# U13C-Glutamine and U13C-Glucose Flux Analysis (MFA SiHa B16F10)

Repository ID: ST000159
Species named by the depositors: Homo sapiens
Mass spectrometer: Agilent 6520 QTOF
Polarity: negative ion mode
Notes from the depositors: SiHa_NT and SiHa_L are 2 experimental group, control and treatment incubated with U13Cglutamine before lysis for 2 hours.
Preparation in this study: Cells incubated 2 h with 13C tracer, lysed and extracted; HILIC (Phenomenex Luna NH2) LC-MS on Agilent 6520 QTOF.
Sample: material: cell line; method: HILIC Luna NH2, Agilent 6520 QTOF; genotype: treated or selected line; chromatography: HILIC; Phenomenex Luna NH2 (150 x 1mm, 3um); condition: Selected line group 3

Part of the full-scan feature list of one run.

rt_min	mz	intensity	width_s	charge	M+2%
17.12	263.006	6.5e3	18	-	-
17.12	216.927	5.9e3	16	-	-
17.12	294.882	4.7e3	11	-	-
17.12	330.891	4.4e3	9	1	-
17.15	176.935	5.2e3	12	-	-
17.15	78.960	4.7e3	25	-	-
17.25	350.856	9.3e3	34	1	-
17.28	274.881	7.8e3	31	1	-
17.30	272.882	4.7e4	26	-	-
17.32	159.892	4.9e3	20	-	-
17.35	270.883	7.1e3	24	-	-
17.37	194.906	1.7e5	24	-	-
17.37	116.929	3.9e4	22	-	-
17.37	196.906	1.5e4	23	-	-
17.37	273.882	9.9e3	28	-	-
17.37	177.895	4.8e3	20	-	-
17.38	195.905	2.7e4	25	-	-
17.38	176.895	2.6e4	23	-	-
17.38	192.905	1.3e4	301	1	-
17.38	310.990	4.9e3	11	-	-
17.38	117.929	4.7e3	22	-	-
17.43	1040.038	4.6e4	4	1	-
17.43	119.035	3.5e4	4	1	-
17.43	805.985	3.1e4	4	1	-
17.43	966.001	2.2e4	4	1	-
17.43	982.015	8.6e3	4	-	-
17.43	982.993	7.8e3	4	-	-
17.43	310.989	4.4e3	23	1	20
17.43	1001.916	4.1e3	4	-	-
17.43	999.920	3.9e3	4	-	-
17.80	220.887	6.6e3	129	-	-
17.90	333.939	3.9e3	21	-	-
17.98	295.984	9.2e3	21	-	-
18.03	1040.040	3.8e4	4	1	-
18.03	805.985	2.7e4	4	1	-
18.03	966.002	2.0e4	4	1	-
18.05	194.030	1.6e4	20	-	-
18.05	195.033	1.4e4	20	-	-
18.05	196.036	9.6e3	20	-	-
18.07	191.020	3.7e4	20	1	-
18.08	193.026	3.1e4	19	-	-
18.38	187.995	7.4e3	19	-	-
18.38	225.952	4.7e3	18	-	-
18.40	236.863	5.6e3	161	-	-
18.57	402.010	8.8e3	20	-	-
18.62	440.132	8.6e3	25	1	-
18.65	188.903	6.5e3	179	-	-
18.65	313.995	4.1e3	31	-	-
18.78	402.995	1.5e4	22	-	-
18.80	440.950	4.8e3	20	1	-
18.83	408.011	7.3e3	22	1	-
18.92	463.977	1.6e4	21	-	-
18.92	448.002	5.7e3	20	1	-
18.93	426.022	6.0e4	20	1	5
18.93	431.038	1.0e4	21	1	-
18.93	346.055	4.3e3	20	-	-
19.03	1040.037	3.0e4	4	1	-
19.03	805.984	2.2e4	5	-	-
19.03	965.998	1.4e4	4	1	-
19.03	310.897	4.5e3	20	-	-
19.22	248.870	6.1e3	221	-	-
19.28	210.914	1.3e4	372	-	-
19.32	114.927	5.8e3	246	-	-
19.35	132.937	1.1e4	294	-	-
19.40	270.881	1.0e4	396	-	-
19.55	345.009	3.0e4	23	-	-
19.57	382.965	1.4e4	21	-	-
19.57	366.991	5.5e3	22	-	-
19.63	212.911	4.1e3	317	-	-
19.70	442.017	6.3e3	21	1	11
19.88	270.930	4.0e3	152	-	-
20.12	402.011	4.5e3	23	-	-
20.13	481.977	1.1e4	23	-	-
20.18	519.933	6.2e3	21	-	-
20.23	525.934	4.8e3	24	-	-
20.28	520.918	9.4e3	24	-	-
20.28	487.978	8.7e3	24	1	-
20.30	402.995	8.5e3	25	-	-
20.32	482.962	2.1e4	25	1	-
20.32	408.012	4.8e3	29	1	-
20.32	489.986	3.9e3	25	-	-
20.40	410.564	6.3e3	19	2	-
20.43	196.906	4.6e3	89	-	-
20.43	176.896	4.4e3	209	1	-
20.45	548.959	5.1e3	27	-	-
20.45	545.944	4.0e3	27	-	-
20.47	346.056	5.5e3	29	1	-
20.47	544.946	3.9e3	26	-	-
20.48	505.988	6.1e4	26	1	6
20.48	306.077	2.4e4	196	-	-
20.48	426.022	1.9e4	29	1	-
20.48	565.928	6.6e3	30	1	16
20.50	511.004	1.1e4	28	1	13
20.50	527.965	1.0e4	29	-	-
20.52	581.900	5.6e3	28	1	-
20.53	543.944	2.6e4	29	-	-
20.53	307.079	3.9e3	169	-	-
20.80	196.905	4.1e3	21	-	-
21.13	431.916	4.4e3	22	-	-
21.15	393.961	1.2e4	23	-	-
